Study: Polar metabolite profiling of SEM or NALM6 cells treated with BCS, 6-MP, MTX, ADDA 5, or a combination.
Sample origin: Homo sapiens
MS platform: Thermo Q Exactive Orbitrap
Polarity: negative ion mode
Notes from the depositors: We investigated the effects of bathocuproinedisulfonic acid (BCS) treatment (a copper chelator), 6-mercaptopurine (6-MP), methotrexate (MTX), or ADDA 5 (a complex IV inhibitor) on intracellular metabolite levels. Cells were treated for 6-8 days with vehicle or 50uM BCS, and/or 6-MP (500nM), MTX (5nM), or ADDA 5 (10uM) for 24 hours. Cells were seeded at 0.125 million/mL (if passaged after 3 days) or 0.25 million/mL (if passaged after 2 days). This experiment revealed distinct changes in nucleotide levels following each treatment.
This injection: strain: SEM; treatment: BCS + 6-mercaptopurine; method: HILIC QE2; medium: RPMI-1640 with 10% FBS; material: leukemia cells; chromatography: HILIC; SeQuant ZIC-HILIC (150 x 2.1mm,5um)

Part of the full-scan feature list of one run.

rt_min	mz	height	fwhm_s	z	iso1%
7.27	382.966	1.5e6	3	1	15
7.27	304.068	1.5e6	6	1	12
7.27	323.062	1.4e6	3	1	13
7.27	493.065	9.1e5	3	1	15
7.27	247.027	8.7e5	3	1	8
7.27	452.041	8.1e5	3	1	20
7.27	291.008	7.2e5	3	-	-
7.27	231.052	7.0e5	6	-	-
7.27	275.041	7.0e5	3	1	13
7.27	275.022	6.5e5	3	1	6
7.27	593.960	5.9e5	3	1	23
7.27	377.034	5.6e5	3	-	-
7.27	378.988	5.3e5	3	1	20
7.27	233.031	5.1e5	7	-	-
7.27	287.041	5.0e5	3	1	9
7.27	333.047	4.8e5	4	-	-
7.27	293.052	4.5e5	3	1	13
7.27	362.042	4.4e5	3	-	-
7.27	342.095	4.3e5	6	-	-
7.27	247.046	4.0e5	3	-	-
7.27	377.053	3.9e5	3	-	-
7.27	256.047	3.7e5	3	-	-
7.27	274.057	3.5e5	3	-	-
7.27	291.036	3.4e5	3	-	-
7.27	385.089	3.4e5	3	1	19
7.27	439.046	3.3e5	4	-	-
7.27	291.053	3.2e5	3	-	-
7.27	292.011	3.1e5	3	-	-
7.27	381.970	3.0e5	3	-	-
7.27	465.070	3.0e5	3	-	-
7.27	288.975	3.0e5	3	-	-
7.27	313.105	2.8e5	3	-	-
7.27	505.002	2.7e5	3	-	-
7.27	322.997	2.7e5	3	-	-
7.27	413.084	2.5e5	5	-	-
7.27	393.050	2.5e5	3	-	-
7.27	390.050	2.5e5	4	-	-
7.27	557.019	2.4e5	4	-	-
7.27	407.064	2.4e5	3	-	-
7.27	571.017	2.3e5	4	-	-
7.27	447.059	2.3e5	3	-	-
7.27	273.073	2.3e5	3	-	-
7.27	277.057	2.1e5	3	-	-
7.27	373.022	2.0e5	6	-	-
7.27	436.046	2.0e5	4	-	-
7.27	289.057	2.0e5	6	-	-
7.27	235.046	1.9e5	4	-	-
7.27	380.056	1.9e5	4	-	-
7.27	263.041	1.9e5	3	-	-
7.27	319.048	1.8e5	3	-	-
7.27	284.041	1.8e5	3	-	-
7.27	246.031	1.8e5	3	-	-
7.27	423.999	1.7e5	3	-	-
7.27	269.078	1.7e5	6	-	-
7.27	359.111	1.7e5	4	-	-
7.27	513.046	1.7e5	4	-	-
7.27	245.031	1.6e5	6	-	-
7.28	165.998	7.2e5	7	-	-
7.28	140.000	3.2e5	7	-	-
7.28	151.053	2.9e5	7	-	-
7.28	217.036	2.7e5	7	-	-
7.28	155.048	1.9e5	7	-	-
7.28	174.042	1.8e5	6	-	-
7.28	203.021	1.8e5	6	-	-
7.30	229.987	2.6e6	4	1	12
7.30	230.011	1.3e6	6	1	9
7.30	124.000	1.2e6	6	-	-
7.30	172.026	1.1e6	7	-	-
7.30	121.001	9.4e5	6	-	-
7.30	241.021	6.1e5	6	-	-
7.30	165.068	4.9e5	7	-	-
7.30	142.016	4.6e5	7	-	-
7.30	113.037	4.1e5	7	-	-
7.30	150.003	3.8e5	6	-	-
7.30	123.058	2.7e5	7	-	-
7.30	200.018	2.6e5	6	-	-
7.30	153.068	2.6e5	7	-	-
7.30	121.042	1.7e5	7	-	-
7.38	249.062	2.3e6	4	-	-
7.38	161.010	2.2e6	4	-	-
7.38	111.010	1.8e6	12	-	-
7.38	233.031	1.2e6	3	-	-
7.38	231.051	7.2e5	4	1	18
7.38	145.016	7.0e5	6	-	-
7.38	362.993	5.7e5	4	-	-
7.38	361.023	5.2e5	6	-	-
7.38	319.987	4.6e5	4	-	-
7.38	315.017	3.2e5	4	-	-
7.38	127.005	3.2e5	12	-	-
7.38	380.986	2.6e5	5	-	-
7.38	485.079	2.0e5	4	-	-
7.38	492.068	1.7e5	12	-	-
7.38	360.026	1.7e5	6	-	-
7.40	333.019	2.9e6	4	1	17
7.40	431.095	2.3e6	4	1	19
7.40	275.997	2.0e6	3	1	12
7.40	586.993	2.0e6	3	-	-
7.40	181.993	1.9e6	4	-	-
7.40	278.013	1.9e6	3	1	12
7.40	276.988	1.7e6	9	-	-
7.40	228.997	1.5e6	3	1	13
7.40	182.010	1.5e6	4	1	7
7.40	275.013	1.5e6	3	-	-
7.40	242.029	1.5e6	3	1	20
7.40	141.021	1.4e6	4	-	-
7.40	350.976	1.3e6	3	1	13
7.40	265.057	1.3e6	3	1	10
7.40	245.039	1.2e6	3	1	11
7.40	322.003	1.1e6	4	1	14
7.40	255.233	9.2e5	3	-	-
7.40	298.003	9.2e5	4	1	13
7.40	212.076	8.8e5	4	-	-
7.40	175.026	8.5e5	4	-	-
7.40	153.021	8.3e5	4	-	-
7.40	201.042	7.2e5	4	-	-
7.40	143.000	6.9e5	4	-	-
7.40	303.036	6.8e5	5	-	-
7.40	409.044	6.7e5	4	-	-
7.40	152.037	6.7e5	4	-	-
7.40	152.997	6.6e5	9	-	-
7.40	135.031	6.1e5	4	-	-
7.40	165.042	6.0e5	4	-	-
7.40	167.006	5.5e5	4	-	-
7.40	293.052	5.0e5	5	-	-
7.40	406.992	4.9e5	6	-	-
7.40	137.037	4.6e5	4	-	-
7.40	213.982	4.6e5	4	-	-
7.40	275.041	4.5e5	3	-	-
7.40	273.062	4.5e5	3	-	-
7.40	120.071	4.0e5	4	-	-
7.40	123.016	3.9e5	4	-	-
7.40	168.014	3.8e5	4	-	-
7.40	157.125	3.8e5	4	-	-
7.40	113.026	3.7e5	4	-	-
7.40	302.052	3.6e5	4	-	-
7.40	255.063	3.5e5	4	-	-
7.40	389.074	3.5e5	5	-	-
7.40	122.026	3.3e5	4	-	-
7.40	317.052	3.2e5	6	-	-
7.40	125.026	3.0e5	4	-	-
7.40	303.084	3.0e5	6	-	-
7.40	121.031	2.8e5	6	-	-
7.40	394.758	2.7e5	6	-	-
7.40	135.058	2.6e5	4	-	-
7.40	248.078	2.5e5	4	-	-
7.40	395.176	2.5e5	5	-	-
7.40	244.047	2.4e5	4	-	-
7.40	594.980	2.4e5	4	-	-
7.40	185.988	2.2e5	4	-	-
7.40	200.998	2.1e5	4	-	-
7.40	321.985	2.1e5	3	-	-
7.40	398.957	2.1e5	5	-	-
7.40	139.053	2.1e5	4	-	-
7.40	425.004	2.1e5	9	-	-
7.40	124.042	2.0e5	4	-	-
7.40	126.021	2.0e5	4	-	-
7.40	245.078	2.0e5	3	-	-
7.40	291.975	1.9e5	4	-	-
7.40	143.109	1.8e5	6	-	-
7.40	262.057	1.8e5	4	-	-
7.40	416.947	1.8e5	5	-	-
7.40	123.010	1.7e5	4	-	-
7.40	343.029	1.7e5	7	-	-
7.40	588.991	1.6e5	6	-	-
7.40	219.176	1.6e5	4	-	-
7.42	273.977	1.6e6	6	1	13
7.42	303.975	1.5e6	6	1	12
7.42	275.980	1.2e6	6	-	-
7.42	261.981	6.7e5	9	-	-
7.42	232.974	6.7e5	9	-	-
7.42	228.013	6.6e5	7	-	-
7.42	233.982	5.1e5	6	-	-
7.42	227.006	4.7e5	6	-	-
7.42	245.982	4.1e5	7	-	-
7.42	242.982	3.9e5	9	-	-
7.42	230.982	2.5e5	7	-	-
7.42	244.974	2.4e5	4	-	-
7.47	405.029	3.3e5	7	-	-
7.47	228.997	1.4e6	3	-	-
7.47	242.029	1.4e6	3	-	-
7.47	397.041	1.1e6	4	1	23
7.47	265.057	1.1e6	3	-	-
7.47	243.051	1.1e6	3	-	-
7.47	351.012	1.1e6	4	-	-
7.47	245.039	1.0e6	3	1	13
7.47	283.265	7.4e5	3	-	-
7.47	245.972	6.6e5	7	-	-
7.47	233.031	4.6e5	4	-	-
7.47	587.996	3.9e5	4	-	-
7.47	367.007	3.8e5	4	-	-
7.47	263.066	3.6e5	3	-	-
7.47	337.013	3.3e5	3	-	-
7.47	487.095	3.2e5	9	-	-
7.47	287.058	3.2e5	3	-	-
7.47	320.063	3.1e5	3	-	-
7.47	231.013	2.5e5	3	-	-
7.47	228.979	2.2e5	6	-	-
7.47	301.068	1.8e5	3	-	-
7.47	401.058	1.7e5	6	-	-
7.47	381.041	1.6e5	10	-	-
7.52	460.079	3.8e5	8	-	-
7.54	275.041	7.1e5	13	-	-
7.55	260.993	1.9e6	3	-	-
7.55	274.000	1.2e6	9	-	-
7.55	220.036	7.4e5	4	-	-
7.55	232.974	4.4e5	2	-	-
7.55	242.982	3.2e5	7	-	-
7.55	233.982	3.2e5	6	-	-
7.55	262.988	1.6e5	4	-	-
7.57	303.975	9.0e5	2	-	-
7.57	273.976	8.7e5	2	-	-
7.57	245.982	2.1e5	4	-	-
7.60	134.037	1.8e5	6	-	-
7.62	253.003	3.1e5	12	-	-
7.62	122.993	2.1e6	4	-	-
7.62	110.992	1.9e6	6	-	-
7.62	275.979	1.2e6	3	-	-
7.62	109.042	7.3e5	10	-	-
7.62	228.013	6.0e5	4	-	-
7.62	200.018	4.6e5	6	-	-
7.62	227.005	4.2e5	3	-	-
7.62	260.987	4.1e5	4	-	-
7.62	125.037	2.5e5	7	-	-
7.62	164.990	2.4e5	12	-	-
7.62	165.998	2.3e5	12	-	-
7.62	114.021	2.3e5	9	-	-
7.62	241.021	2.2e5	4	-	-
7.62	185.970	1.8e5	12	-	-
7.62	244.974	1.8e5	4	-	-
7.62	151.982	1.7e5	10	-	-
7.67	410.960	2.1e5	12	-	-
7.67	262.065	2.0e6	5	-	-
7.67	75.009	1.3e6	4	-	-
7.67	383.047	1.2e6	4	1	16
7.67	293.052	1.2e6	5	1	12
7.67	243.051	1.2e6	6	1	11
7.67	209.031	1.2e6	6	-	-
7.67	212.076	1.0e6	7	1	12
7.67	119.036	8.5e5	6	-	-
7.67	192.024	8.2e5	6	-	-
7.67	476.086	7.8e5	7	1	21
7.67	479.085	5.3e5	9	-	-
7.67	229.977	4.5e5	4	-	-
7.67	230.067	4.4e5	4	-	-
7.67	302.052	3.7e5	7	-	-
7.67	531.116	3.6e5	14	-	-
7.67	401.058	3.0e5	5	-	-
7.67	247.046	2.9e5	4	-	-
7.67	277.057	2.9e5	7	-	-
7.67	143.109	2.7e5	7	-	-
7.67	292.068	2.7e5	6	-	-
7.67	166.055	2.6e5	12	-	-
7.67	248.078	2.5e5	5	-	-
7.67	453.089	2.2e5	4	-	-
7.67	380.986	2.2e5	7	-	-
7.67	115.078	1.9e5	9	-	-
7.67	474.087	1.9e5	9	-	-
7.69	257.031	2.5e6	6	1	10
7.69	206.031	2.4e6	7	-	-
7.69	138.003	2.4e6	7	-	-
7.69	182.010	2.0e6	7	-	-
7.69	141.021	2.0e6	6	1	5
7.69	461.075	1.9e6	6	1	15
7.69	173.010	1.8e6	10	-	-
7.69	323.043	1.7e6	5	1	7
7.69	406.044	1.5e6	4	1	13
7.69	233.048	1.5e6	3	1	11
7.69	233.031	1.3e6	3	1	9
7.69	153.021	1.3e6	7	-	-
7.69	259.046	1.2e6	6	1	6
7.69	162.042	1.2e6	7	-	-
7.69	419.065	1.1e6	5	1	13
7.69	382.966	1.0e6	7	1	19
7.69	167.006	1.0e6	12	-	-
7.69	374.078	9.5e5	6	-	-
7.69	304.048	9.5e5	6	-	-
7.69	390.037	9.3e5	3	-	-
7.69	231.052	8.5e5	3	-	-
7.69	127.005	7.9e5	7	-	-
7.69	277.037	7.9e5	5	-	-
7.69	319.047	7.6e5	4	-	-
7.69	145.016	7.4e5	13	-	-
7.69	113.026	6.8e5	7	-	-
7.69	407.064	6.0e5	7	-	-
7.69	298.003	5.2e5	4	-	-
7.69	125.026	5.1e5	7	-	-
7.69	183.031	5.1e5	6	-	-
7.69	335.062	5.0e5	7	-	-
7.69	575.107	5.0e5	6	1	20
7.69	213.982	4.9e5	7	-	-
7.69	336.020	4.8e5	9	-	-
7.69	172.027	4.7e5	7	-	-
7.69	303.036	4.7e5	7	-	-
7.69	189.022	4.3e5	6	-	-
7.69	286.057	3.6e5	5	-	-
7.69	279.053	3.6e5	4	-	-
7.69	121.031	3.6e5	7	-	-
7.69	405.048	3.5e5	7	-	-
7.69	549.987	3.5e5	6	-	-
7.69	232.051	3.1e5	3	-	-
7.69	322.059	3.0e5	9	-	-
7.69	157.125	3.0e5	9	-	-
7.69	437.075	3.0e5	6	-	-
7.69	381.079	2.9e5	4	-	-
7.69	185.988	2.9e5	12	-	-
7.69	398.058	2.9e5	6	-	-
7.69	493.065	2.9e5	6	-	-
7.69	303.052	2.9e5	5	-	-
7.69	422.004	2.7e5	8	-	-
7.69	142.016	2.7e5	12	-	-
7.69	353.993	2.6e5	3	-	-
7.69	123.010	2.6e5	7	-	-
7.69	140.037	2.6e5	6	-	-
7.69	475.089	2.6e5	9	-	-
7.69	275.021	2.6e5	3	-	-
7.69	245.031	2.5e5	5	-	-
7.69	187.073	2.5e5	12	-	-
7.69	263.041	2.4e5	6	-	-
7.69	229.036	2.4e5	5	-	-
7.69	295.885	2.4e5	7	-	-
7.69	418.068	2.3e5	6	-	-
7.69	225.041	2.3e5	4	-	-
7.69	260.059	2.3e5	4	-	-
7.69	347.043	2.3e5	6	-	-
7.69	352.015	2.2e5	4	-	-
7.69	232.064	2.2e5	4	-	-
7.69	137.026	2.1e5	7	-	-
7.69	143.036	2.0e5	7	-	-
7.69	273.073	2.0e5	4	-	-
7.69	214.037	2.0e5	12	-	-
7.69	139.024	2.0e5	25	-	-
7.69	127.042	2.0e5	6	-	-
7.69	425.058	1.9e5	4	-	-
7.69	276.041	1.9e5	4	-	-
7.69	155.036	1.9e5	6	-	-
7.69	108.005	1.8e5	12	-	-
7.69	165.068	1.8e5	12	-	-
7.69	344.063	1.7e5	7	-	-
7.69	291.083	1.7e5	9	-	-
7.69	365.036	1.7e5	6	-	-
7.69	321.028	1.7e5	7	-	-
7.69	317.033	1.7e5	5	-	-
7.71	394.944	2.3e5	12	-	-
7.82	201.041	1.1e6	9	-	-
7.82	192.052	1.0e6	9	-	-
7.82	175.026	9.1e5	10	-	-
7.82	152.037	4.7e5	10	-	-
7.82	229.036	3.0e5	10	-	-
7.82	126.021	2.6e5	10	-	-
7.82	170.011	2.5e5	12	-	-
7.82	127.042	1.7e5	7	-	-
7.82	124.024	1.6e5	12	-	-
7.84	229.987	1.7e6	3	-	-
7.84	409.044	1.2e6	12	1	13
7.84	260.993	8.5e5	3	-	-
7.84	276.988	8.4e5	3	-	-
7.84	273.977	7.4e5	3	-	-
7.84	275.980	7.2e5	4	-	-
7.84	303.975	6.5e5	3	-	-
7.84	230.067	5.2e5	10	-	-
7.84	245.972	4.9e5	3	-	-
7.84	331.048	4.3e5	12	-	-
7.84	261.981	3.4e5	3	-	-
7.84	523.075	2.8e5	11	1	31
7.84	321.001	2.4e5	3	-	-
7.84	410.960	2.0e5	3	-	-
7.84	390.049	1.4e6	9	-	-
7.84	162.042	1.3e6	9	-	-
7.84	243.051	1.1e6	6	-	-
7.84	75.009	1.1e6	6	-	-
7.84	115.005	8.4e5	9	-	-
7.84	293.052	8.2e5	12	-	-
7.84	262.057	8.1e5	11	-	-
7.84	128.037	7.4e5	19	-	-
7.84	168.014	6.0e5	13	-	-
7.84	283.264	5.8e5	6	-	-
7.84	505.065	4.5e5	12	1	18
7.84	294.083	4.2e5	9	-	-
7.84	217.036	4.1e5	7	-	-
7.84	177.042	4.1e5	9	-	-
7.84	291.008	3.9e5	6	1	16
7.84	424.054	3.4e5	10	-	-
7.84	485.127	3.0e5	9	-	-
7.84	422.004	3.0e5	10	1	11
7.84	330.046	2.9e5	14	-	-
7.84	404.064	2.6e5	11	-	-
7.84	486.111	2.4e5	10	-	-
7.84	325.998	2.3e5	10	-	-
7.84	249.043	2.3e5	9	-	-
7.84	225.041	2.1e5	6	-	-
7.84	183.042	2.0e5	10	-	-
7.84	174.042	2.0e5	10	-	-
7.84	366.971	1.9e5	4	-	-
7.84	274.057	1.8e5	11	-	-
7.84	421.044	1.8e5	3	-	-
7.84	144.032	1.7e5	13	-	-
7.84	189.042	1.7e5	6	-	-
7.84	132.032	1.7e5	12	-	-
7.84	409.026	1.7e5	12	-	-
7.84	232.047	1.6e5	6	-	-
